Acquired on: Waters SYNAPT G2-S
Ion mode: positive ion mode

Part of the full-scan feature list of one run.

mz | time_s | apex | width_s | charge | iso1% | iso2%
228.120 | 838 | 4.0e2 | 55 | - | - | -
698.616 | 838 | 3.9e2 | 32 | - | - | -
272.160 | 838 | 3.7e2 | 52 | - | - | -
469.361 | 838 | 3.6e2 | 20 | - | - | -
137.087 | 838 | 3.5e2 | 41 | - | - | -
226.105 | 838 | 3.4e2 | 25 | - | - | -
140.989 | 838 | 3.3e2 | 27 | - | - | -
207.156 | 838 | 3.3e2 | 30 | - | - | -
72.073 | 838 | 3.3e2 | 80 | - | - | -
205.103 | 838 | 3.2e2 | 34 | - | - | -
257.149 | 838 | 2.8e2 | 24 | - | - | -
195.155 | 838 | 2.6e2 | 43 | - | - | -
751.596 | 838 | 2.6e2 | 52 | - | - | -
256.262 | 838 | 2.5e2 | 23 | - | - | -
96.048 | 838 | 2.4e2 | 38 | - | - | -
156.107 | 838 | 2.4e2 | 15 | - | - | -
210.168 | 838 | 2.3e2 | 21 | - | - | -
78.992 | 838 | 2.2e2 | 19 | - | - | -
245.112 | 838 | 2.2e2 | 25 | - | - | -
138.060 | 840 | 3.3e2 | 90 | - | - | -
168.108 | 840 | 3.2e2 | 57 | - | - | -
204.083 | 840 | 3.0e2 | 23 | - | - | -
152.087 | 840 | 2.9e2 | 33 | - | - | -
166.102 | 840 | 2.9e2 | 17 | - | - | -
455.346 | 840 | 2.8e2 | 34 | - | - | -
94.058 | 840 | 2.8e2 | 24 | - | - | -
172.128 | 840 | 2.0e2 | 13 | - | - | -
178.129 | 842 | 4.1e2 | 66 | - | - | -
723.084 | 842 | 3.2e2 | 21 | - | - | -
183.155 | 842 | 2.6e2 | 19 | - | - | -
654.623 | 842 | 2.4e2 | 15 | - | - | -
177.095 | 842 | 2.3e2 | 29 | - | - | -
253.117 | 842 | 2.2e2 | 32 | - | - | -
394.302 | 844 | 4.3e2 | 21 | - | - | -
206.100 | 844 | 3.9e2 | 76 | - | - | -
232.115 | 844 | 3.0e2 | 23 | - | - | -
213.108 | 844 | 2.8e2 | 19 | - | - | -
189.093 | 844 | 2.5e2 | 19 | - | - | -
99.084 | 844 | 2.3e2 | 15 | - | - | -
597.101 | 844 | 2.0e2 | 15 | - | - | -
717.588 | 846 | 4.1e2 | 23 | - | - | -
93.038 | 846 | 3.8e2 | 50 | - | - | -
241.116 | 846 | 3.7e2 | 90 | - | - | -
121.056 | 846 | 3.5e2 | 28 | - | - | -
153.071 | 846 | 3.3e2 | 32 | - | - | -
675.539 | 846 | 3.3e2 | 26 | - | - | -
684.225 | 846 | 2.4e2 | 22 | - | - | -
703.484 | 846 | 2.2e2 | 15 | - | - | -
797.659 | 848 | 4.1e2 | 15 | - | - | -
191.088 | 848 | 3.7e2 | 60 | - | - | -
154.128 | 848 | 3.6e2 | 40 | - | - | -
147.072 | 848 | 3.1e2 | 20 | - | - | -
111.067 | 848 | 3.1e2 | 25 | - | - | -
137.957 | 848 | 3.0e2 | 15 | - | - | -
171.143 | 848 | 2.8e2 | 34 | - | - | -
411.317 | 848 | 2.5e2 | 28 | - | - | -
441.330 | 852 | 4.1e2 | 98 | - | - | -
733.587 | 852 | 2.7e2 | 32 | - | - | -
949.781 | 852 | 2.5e2 | 20 | - | - | -
127.100 | 852 | 2.5e2 | 39 | - | - | -
702.523 | 852 | 2.3e2 | 17 | - | - | -
457.297 | 854 | 4.3e2 | 20 | - | - | -
704.574 | 854 | 2.4e2 | 25 | - | - | -
234.168 | 854 | 2.1e2 | 11 | - | - | -
326.380 | 855 | 3.6e2 | 23 | - | - | -
523.484 | 855 | 3.2e2 | 48 | - | - | -
748.577 | 855 | 2.5e2 | 18 | - | - | -
846.683 | 855 | 2.3e2 | 12 | - | - | -
222.131 | 855 | 2.0e2 | 12 | - | - | -
692.522 | 857 | 3.8e2 | 40 | - | - | -
218.151 | 857 | 3.0e2 | 17 | - | - | -
597.101 | 857 | 2.7e2 | 13 | - | - | -
365.207 | 857 | 2.6e2 | 19 | - | - | -
351.101 | 857 | 2.4e2 | 6 | - | - | -
975.803 | 857 | 2.4e2 | 26 | - | - | -
689.501 | 857 | 2.0e2 | 19 | - | - | -
381.183 | 857 | 1.8e2 | 9 | - | - | -
731.549 | 859 | 4.3e2 | 31 | - | - | -
208.152 | 859 | 3.6e2 | 26 | - | - | -
613.075 | 859 | 3.4e2 | 17 | - | - | -
485.313 | 859 | 3.0e2 | 38 | - | - | -
357.241 | 859 | 2.8e2 | 28 | - | - | -
232.807 | 859 | 2.8e2 | 16 | - | - | -
96.049 | 859 | 2.4e2 | 9 | - | - | -
735.577 | 859 | 2.4e2 | 10 | - | - | -
507.192 | 859 | 2.2e2 | 13 | - | - | -
693.512 | 859 | 2.1e2 | 16 | - | - | -
214.249 | 860 | 4.4e2 | 14 | - | - | -
570.436 | 860 | 3.7e2 | 17 | - | - | -
474.317 | 860 | 3.5e2 | 6 | - | - | -
721.551 | 860 | 3.1e2 | 39 | - | - | -
495.259 | 860 | 1.9e2 | 12 | - | - | -
311.295 | 860 | 1.7e2 | 10 | - | - | -
429.305 | 861 | 4.3e2 | 7 | - | - | -
160.081 | 861 | 3.7e2 | 88 | - | - | -
905.760 | 861 | 3.2e2 | 26 | - | - | -
146.974 | 861 | 3.1e2 | 15 | - | - | -
327.079 | 861 | 3.0e2 | 17 | - | - | -
703.519 | 861 | 2.6e2 | 15 | - | - | -
735.555 | 861 | 2.5e2 | 11 | - | - | -
1021.261 | 861 | 2.5e2 | 12 | - | - | -
462.868 | 861 | 2.3e2 | 6 | - | - | -
232.154 | 861 | 1.9e2 | 13 | - | - | -
451.180 | 862 | 4.1e2 | 25 | - | - | -
142.091 | 862 | 3.2e2 | 20 | - | - | -
746.566 | 862 | 3.1e2 | 12 | - | - | -
378.903 | 862 | 2.4e2 | 12 | - | - | -
387.138 | 862 | 2.0e2 | 7 | - | - | -
745.625 | 862 | 2.0e2 | 6 | - | - | -
734.565 | 864 | 4.4e2 | 19 | - | - | -
577.221 | 864 | 3.7e2 | 20 | - | - | -
227.100 | 864 | 3.3e2 | 52 | - | - | -
154.111 | 864 | 3.2e2 | 13 | - | - | -
274.871 | 864 | 3.1e2 | 9 | - | - | -
106.943 | 864 | 3.1e2 | 12 | - | - | -
435.204 | 864 | 3.0e2 | 19 | - | - | -
446.897 | 864 | 2.7e2 | 9 | - | - | -
185.076 | 864 | 2.3e2 | 41 | - | - | -
216.833 | 866 | 3.9e2 | 25 | - | - | -
689.554 | 866 | 2.8e2 | 59 | - | - | -
261.130 | 866 | 2.1e2 | 20 | - | - | -
430.398 | 866 | 2.0e2 | 11 | - | - | -
789.627 | 867 | 4.2e2 | 40 | - | - | -
194.113 | 867 | 3.8e2 | 17 | - | - | -
610.203 | 867 | 3.6e2 | 15 | - | - | -
200.088 | 867 | 3.1e2 | 12 | - | - | -
82.057 | 867 | 2.9e2 | 9 | - | - | -
354.289 | 867 | 2.6e2 | 8 | - | - | -
233.072 | 867 | 2.3e2 | 23 | - | - | -
696.670 | 867 | 2.1e2 | 10 | - | - | -
146.992 | 867 | 1.8e2 | 11 | - | - | -
476.318 | 867 | 1.5e2 | 9 | - | - | -
179.088 | 868 | 4.3e2 | 13 | - | - | -
703.578 | 868 | 3.1e2 | 21 | - | - | -
194.088 | 868 | 2.5e2 | 14 | - | - | -
205.115 | 868 | 2.2e2 | 8 | - | - | -
90.969 | 870 | 4.1e2 | 14 | - | - | -
773.549 | 870 | 3.9e2 | 9 | - | - | -
158.958 | 870 | 3.0e2 | 9 | - | - | -
591.346 | 870 | 2.9e2 | 6 | - | - | -
158.090 | 870 | 2.8e2 | 10 | - | - | -
247.163 | 870 | 2.7e2 | 8 | - | - | -
284.235 | 870 | 2.4e2 | 8 | - | - | -
96.073 | 870 | 2.3e2 | 14 | - | - | -
149.102 | 870 | 1.6e2 | 13 | - | - | -
577.459 | 871 | 4.3e2 | 10 | - | - | -
218.150 | 871 | 2.7e2 | 10 | - | - | -
150.078 | 871 | 2.5e2 | 12 | - | - | -
138.059 | 871 | 2.2e2 | 13 | - | - | -
161.089 | 871 | 2.0e2 | 13 | - | - | -
101.957 | 873 | 4.2e2 | 12 | - | - | -
142.985 | 873 | 4.0e2 | 11 | - | - | -
162.071 | 873 | 3.2e2 | 6 | - | - | -
96.965 | 875 | 4.3e2 | 11 | - | - | -
101.950 | 875 | 4.2e2 | 8 | - | - | -
69.986 | 875 | 3.8e2 | 10 | - | - | -
79.989 | 875 | 2.9e2 | 11 | - | - | -
479.282 | 875 | 2.6e2 | 14 | - | - | -
138.960 | 875 | 1.8e2 | 18 | - | - | -
161.007 | 879 | 4.4e2 | 7 | - | - | -
231.905 | 879 | 3.8e2 | 7 | - | - | -
140.955 | 879 | 3.8e2 | 10 | - | - | -
186.998 | 879 | 3.6e2 | 13 | - | - | -
503.214 | 879 | 3.3e2 | 11 | - | - | -
156.036 | 879 | 1.9e2 | 14 | - | - | -
133.924 | 879 | 1.3e2 | 10 | - | - | -
92.960 | 880 | 3.8e2 | 13 | - | - | -
225.909 | 880 | 3.4e2 | 5 | - | - | -
192.935 | 880 | 2.2e2 | 9 | - | - | -
229.142 | 880 | 2.0e2 | 11 | - | - | -
84.931 | 880 | 1.5e2 | 12 | - | - | -
98.964 | 884 | 2.0e2 | 13 | - | - | -
213.882 | 884 | 2.6e2 | 11 | - | - | -
258.863 | 884 | 2.4e2 | 14 | - | - | -
284.237 | 888 | 1.7e2 | 10 | - | - | -
